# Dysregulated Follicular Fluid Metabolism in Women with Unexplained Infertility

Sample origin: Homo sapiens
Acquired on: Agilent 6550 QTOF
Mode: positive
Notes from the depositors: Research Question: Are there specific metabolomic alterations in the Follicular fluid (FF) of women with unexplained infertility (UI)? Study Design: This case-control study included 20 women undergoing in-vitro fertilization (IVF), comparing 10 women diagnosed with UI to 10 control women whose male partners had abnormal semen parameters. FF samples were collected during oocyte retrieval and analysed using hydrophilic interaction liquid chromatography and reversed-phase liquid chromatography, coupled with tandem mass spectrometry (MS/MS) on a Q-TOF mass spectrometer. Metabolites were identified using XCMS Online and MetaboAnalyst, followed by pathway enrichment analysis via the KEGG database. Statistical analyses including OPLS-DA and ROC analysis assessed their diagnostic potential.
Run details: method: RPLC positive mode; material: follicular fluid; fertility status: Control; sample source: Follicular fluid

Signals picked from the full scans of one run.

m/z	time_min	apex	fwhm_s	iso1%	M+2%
144.1359	5.18	3.4e3	48	-	-
392.2584	5.18	3.4e3	45	-	-
261.1068	5.18	3.1e3	21	-	-
359.2160	5.18	2.9e3	13	-	-
205.0945	5.18	2.8e3	19	-	-
128.1052	5.23	2.7e4	22	-	-
258.1663	5.23	2.1e4	19	-	-
125.0946	5.23	1.8e4	15	-	-
237.1444	5.23	1.8e4	44	-	-
333.0996	5.23	1.7e4	64	24	-
271.1845	5.23	1.3e4	15	-	-
200.1721	5.23	1.2e4	19	-	-
477.3028	5.23	1.2e4	19	-	-
193.1554	5.23	9.8e3	19	-	-
251.1806	5.23	8.9e3	19	-	-
326.2112	5.23	8.8e3	33	-	-
239.1567	5.23	8.3e3	12	-	-
178.1200	5.23	8.0e3	68	-	-
250.1972	5.23	7.5e3	19	-	-
352.2078	5.23	7.2e3	25	-	-
179.1398	5.23	6.3e3	85	-	-
155.1044	5.23	6.2e3	77	-	-
279.1529	5.23	6.2e3	40	-	-
267.1541	5.23	5.9e3	38	-	-
161.1296	5.23	5.9e3	60	-	-
311.1792	5.23	5.4e3	35	-	-
325.1940	5.23	5.2e3	25	-	-
257.1665	5.23	5.2e3	21	-	-
548.3204	5.23	5.1e3	15	-	-
299.1843	5.23	5.1e3	18	-	-
380.2738	5.23	4.8e3	15	-	-
101.0584	5.23	4.6e3	97	-	-
235.0934	5.23	4.2e3	18	-	-
110.0595	5.23	4.2e3	283	-	-
313.1973	5.23	4.1e3	18	-	-
161.0935	5.23	3.8e3	92	-	-
309.1659	5.23	3.8e3	55	-	-
203.1394	5.23	3.7e3	121	-	-
211.1078	5.23	3.6e3	28	-	-
169.0962	5.23	2.7e3	25	-	-
308.1544	5.23	2.4e3	12	-	-
385.2041	5.29	3.2e4	9	-	-
314.2122	5.29	3.0e4	25	19	-
562.3365	5.29	2.7e4	19	27	-
388.2639	5.29	2.5e4	15	-	-
186.1106	5.29	2.0e4	12	-	-
226.1769	5.29	1.8e4	25	-	-
342.2432	5.29	1.3e4	19	-	-
390.2439	5.29	1.3e4	28	20	-
491.2037	5.29	1.3e4	12	-	-
555.2342	5.29	9.6e3	19	-	-
486.2493	5.29	8.6e3	15	-	-
229.1191	5.29	7.9e3	34	-	-
149.0694	5.29	7.7e3	19	-	-
273.2127	5.29	7.2e3	19	-	-
219.0989	5.29	6.2e3	22	-	-
208.0917	5.29	5.0e3	12	-	-
163.1094	5.29	4.4e3	77	-	-
216.1927	5.29	4.3e3	15	-	-
475.2591	5.29	3.7e3	38	-	-
233.1130	5.29	3.7e3	39	-	-
235.1654	5.29	3.7e3	16	-	-
337.1935	5.29	3.5e3	33	-	-
201.1235	5.29	3.5e3	60	-	-
171.0783	5.29	3.3e3	33	-	-
211.0724	5.29	3.1e3	13	-	-
168.0707	5.29	2.9e3	24	-	-
281.1917	5.33	1.8e4	13	-	-
421.1998	5.33	1.6e4	15	-	-
179.1038	5.33	1.5e4	48	-	-
330.2235	5.33	1.0e4	35	30	-
317.1176	5.33	1.0e4	15	-	-
135.1144	5.33	8.2e3	98	-	-
181.1197	5.33	7.4e3	40	-	-
212.1240	5.33	7.1e3	25	-	-
399.2181	5.33	7.1e3	12	-	-
113.0574	5.33	6.3e3	146	-	-
205.1191	5.33	6.1e3	50	-	-
239.1233	5.33	5.9e3	15	-	-
270.0579	5.33	5.3e3	25	-	-
240.1575	5.33	5.0e3	19	-	-
143.9966	5.33	4.2e3	313	-	-
214.1768	5.33	3.6e3	18	-	-
142.9992	5.38	3.0e4	316	-	-
333.1485	5.38	2.2e4	19	-	-
470.2646	5.38	1.8e4	15	-	-
242.1711	5.38	1.8e4	21	-	-
231.1310	5.38	1.6e4	18	-	-
216.1199	5.38	1.3e4	19	20	-
295.1784	5.38	8.7e3	12	-	-
315.1352	5.38	7.2e3	18	-	-
500.2794	5.38	6.0e3	12	-	-
245.1117	5.38	4.2e3	26	-	-
122.0991	5.38	4.2e3	34	-	-
189.0861	5.38	3.8e3	15	-	-
245.1453	5.38	3.3e3	12	-	-
365.1522	5.44	3.8e4	12	-	-
121.0993	5.44	3.8e4	21	-	-
149.0937	5.44	3.2e4	21	15	-
167.1038	5.44	3.1e4	18	11	-
